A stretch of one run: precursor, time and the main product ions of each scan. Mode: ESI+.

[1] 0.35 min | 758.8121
{307.984, 0.043}
{295.040, 0.071}
{286.899, 0.082}
{282.898, 0.143}
{238.899, 0.037}
{226.945, 0.050}
{220.940, 0.077}
{160.203, 0.037}
{158.963, 0.265}
{148.933, 0.117}
{96.924, 0.141}
{90.976, 1.000}
{82.943, 0.245}
{80.945, 0.415}

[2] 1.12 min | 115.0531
{101.003, 0.090}
{98.005, 0.098}
{87.014, 0.087}
{86.998, 0.054}
{86.002, 0.157}
{84.998, 0.246}
{83.985, 0.166}
{76.992, 0.058}
{74.006, 0.301}
{72.998, 0.112}
{63.015, 0.755}
{62.008, 1.000}
{60.998, 0.411}
{59.992, 0.146}
{58.057, 0.097}
{55.926, 0.092}
{51.012, 0.066}
{50.006, 0.197}

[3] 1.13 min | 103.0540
{74.005, 0.115}
{60.999, 0.041}
{52.019, 0.058}
{51.016, 0.380}
{50.009, 1.000}

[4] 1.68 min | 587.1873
{524.062, 0.484}
{377.157, 0.287}
{273.100, 0.498}
{258.124, 0.524}
{247.041, 0.413}
{222.103, 0.217}
{182.060, 1.000}
{167.040, 0.507}
{162.033, 0.352}
{148.015, 0.572}
{135.042, 0.340}
{98.966, 0.372}
{94.965, 0.232}
{55.013, 0.314}

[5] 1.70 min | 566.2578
{529.954, 0.037}
{141.056, 0.044}
{122.051, 0.040}
{121.049, 0.146}
{119.032, 0.054}
{106.059, 0.083}
{105.057, 1.000}
{103.044, 0.041}
{99.032, 0.038}
{93.059, 0.215}
{91.043, 0.034}
{85.018, 0.176}
{84.037, 0.038}
{81.024, 0.044}
{79.045, 0.036}
{77.029, 0.083}
{69.025, 0.132}
{61.023, 0.050}
{57.026, 0.142}
{55.048, 0.043}
{55.011, 0.046}
{53.031, 0.040}

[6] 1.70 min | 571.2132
{488.010, 0.343}
{354.073, 0.450}
{353.048, 0.173}
{334.093, 0.197}
{222.051, 0.033}
{210.088, 0.232}
{202.063, 0.109}
{200.975, 0.259}
{169.060, 0.498}
{143.014, 0.077}
{139.938, 0.451}
{123.043, 0.609}
{119.070, 0.391}
{107.035, 1.000}
{69.022, 0.368}
{56.051, 0.146}

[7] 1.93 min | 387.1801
{106.062, 0.116}
{105.058, 1.000}
{103.043, 0.207}
{91.045, 0.068}
{80.048, 0.031}
{79.045, 0.414}
{78.034, 0.054}
{77.030, 0.371}
{69.026, 0.031}
{51.017, 0.084}

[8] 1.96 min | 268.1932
{182.062, 0.134}
{169.063, 0.196}
{168.060, 0.807}
{167.053, 0.872}
{166.046, 0.805}
{156.061, 0.170}
{155.061, 0.139}
{141.051, 0.139}
{140.039, 0.163}
{139.033, 0.109}
{130.047, 0.166}
{129.055, 0.181}
{128.047, 0.356}
{127.040, 0.308}
{118.051, 0.882}
{117.043, 0.398}
{115.042, 0.271}
{107.047, 0.285}
{106.053, 0.131}
{104.042, 0.383}
{92.054, 0.139}
{91.042, 0.729}
{80.039, 0.586}
{79.047, 0.148}
{78.036, 0.251}
{77.030, 0.746}
{65.032, 1.000}
{51.018, 0.394}

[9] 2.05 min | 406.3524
{344.166, 0.033}
{303.784, 0.047}
{241.859, 0.087}
{232.060, 0.038}
{161.089, 0.049}
{114.077, 0.037}
{106.964, 0.043}
{90.071, 0.044}
{88.062, 0.049}
{86.091, 0.114}
{81.038, 0.039}
{72.071, 0.089}
{71.064, 0.036}
{70.057, 1.000}
{68.041, 0.130}
{59.041, 0.033}
{58.059, 0.206}
{57.062, 0.728}
{56.041, 0.086}
{55.047, 0.121}

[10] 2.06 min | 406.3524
{193.046, 0.077}
{130.040, 0.092}
{88.065, 0.066}
{86.049, 0.095}
{74.054, 0.061}
{74.024, 0.046}
{72.072, 0.072}
{71.077, 0.163}
{70.058, 1.000}
{59.071, 0.069}
{58.059, 0.196}
{57.064, 0.545}
{56.042, 0.063}
{55.048, 0.198}

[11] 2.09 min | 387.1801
{119.036, 0.042}
{106.061, 0.102}
{105.059, 1.000}
{104.046, 0.036}
{103.043, 0.230}
{91.044, 0.041}
{79.046, 0.452}
{77.030, 0.491}
{51.016, 0.043}

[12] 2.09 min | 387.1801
{105.058, 1.000}
{103.042, 0.191}
{91.043, 0.051}
{80.047, 0.033}
{79.046, 0.432}
{77.030, 0.415}

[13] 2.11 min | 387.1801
{106.061, 0.132}
{105.058, 1.000}
{104.045, 0.036}
{103.043, 0.301}
{91.044, 0.069}
{80.048, 0.041}
{79.045, 0.403}
{77.030, 0.606}

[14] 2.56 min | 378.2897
{211.135, 0.052}
{196.128, 0.065}
{195.124, 0.092}
{194.115, 0.051}
{185.136, 0.033}
{184.131, 0.531}
{183.124, 0.214}
{169.110, 0.183}
{168.107, 0.669}
{167.101, 1.000}
{166.091, 0.052}
{132.067, 0.046}
{128.070, 0.055}
{119.081, 0.070}
{118.072, 0.084}
{117.063, 0.049}
{110.112, 0.064}
{109.086, 0.078}
{108.086, 0.055}
{107.079, 0.177}
{106.070, 0.038}
{94.075, 0.049}
{93.072, 0.260}
{92.063, 0.073}
{83.100, 0.048}
{81.071, 0.086}
{77.051, 0.038}
{55.064, 0.444}

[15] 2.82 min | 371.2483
{341.196, 0.032}
{340.190, 0.287}
{339.186, 1.000}
{325.170, 0.059}
{184.111, 0.097}
{182.095, 0.069}
{158.094, 0.078}
{157.089, 0.140}

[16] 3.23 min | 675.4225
{675.419, 0.133}
{566.735, 0.035}
{541.342, 0.073}
{452.311, 0.141}
{412.233, 0.234}
{174.131, 0.336}
{135.081, 0.464}
{133.099, 0.358}
{133.059, 0.065}
{120.082, 0.196}
{119.081, 0.378}
{117.071, 0.401}
{107.082, 1.000}
{105.071, 0.253}
{99.078, 0.619}
{85.026, 0.379}
{73.030, 0.625}
{69.030, 0.333}
{56.059, 0.067}

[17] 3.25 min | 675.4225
{579.324, 0.155}
{219.147, 0.437}
{198.129, 1.000}
{135.085, 0.940}
{120.083, 0.591}
{107.084, 0.481}
{83.047, 0.296}
{71.084, 0.954}

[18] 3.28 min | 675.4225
{392.002, 0.158}
{317.171, 0.033}
{291.266, 0.313}
{272.092, 0.376}
{173.092, 0.262}
{121.067, 0.605}
{119.084, 0.086}
{105.066, 0.839}
{95.085, 0.463}
{85.027, 0.697}
{83.047, 1.000}
{77.040, 0.255}
{57.036, 0.354}

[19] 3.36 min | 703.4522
{703.443, 0.094}
{484.252, 0.049}
{305.102, 0.111}
{268.176, 0.086}
{263.098, 0.104}
{135.083, 0.228}
{119.080, 0.094}
{107.085, 1.000}
{105.066, 0.387}
{69.030, 0.114}

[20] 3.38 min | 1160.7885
{1160.781, 1.000}
{1117.741, 0.041}
{1116.739, 0.038}
{1015.713, 0.056}
{1014.713, 0.223}
{1013.709, 0.304}
{996.706, 0.044}
{969.686, 0.059}
{968.712, 0.039}
{967.721, 0.073}
{915.678, 0.035}
{914.654, 0.080}
{896.638, 0.045}
{895.641, 0.035}
{868.648, 0.076}
{839.465, 0.087}
{838.458, 0.104}
{691.413, 0.046}
{683.366, 0.094}
{626.347, 0.054}
{615.347, 0.043}
{614.330, 0.038}
{592.323, 0.047}
{553.311, 0.050}
{536.297, 0.043}
{501.273, 0.045}
{454.260, 0.040}
{389.202, 0.040}

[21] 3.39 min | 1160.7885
{1160.781, 1.000}
{1116.753, 0.097}
{1014.709, 0.249}
{1013.712, 0.283}
{969.723, 0.075}
{967.709, 0.079}
{924.688, 0.044}
{915.650, 0.083}
{914.678, 0.062}
{914.640, 0.111}
{897.626, 0.054}
{838.459, 0.096}
{813.591, 0.100}
{725.529, 0.049}
{684.359, 0.052}
{673.402, 0.071}
{624.360, 0.045}
{624.341, 0.052}
{615.356, 0.090}
{614.351, 0.077}
{592.332, 0.055}
{492.268, 0.053}
{491.290, 0.069}
{467.271, 0.056}
{457.222, 0.058}
{437.229, 0.048}
{354.190, 0.059}
{261.151, 0.045}

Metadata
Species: Antarctic bacteria
Instrument: Agilent QTOF
Sample: medium: M2; treatment: sodium nitroprusside (SNP)
Title: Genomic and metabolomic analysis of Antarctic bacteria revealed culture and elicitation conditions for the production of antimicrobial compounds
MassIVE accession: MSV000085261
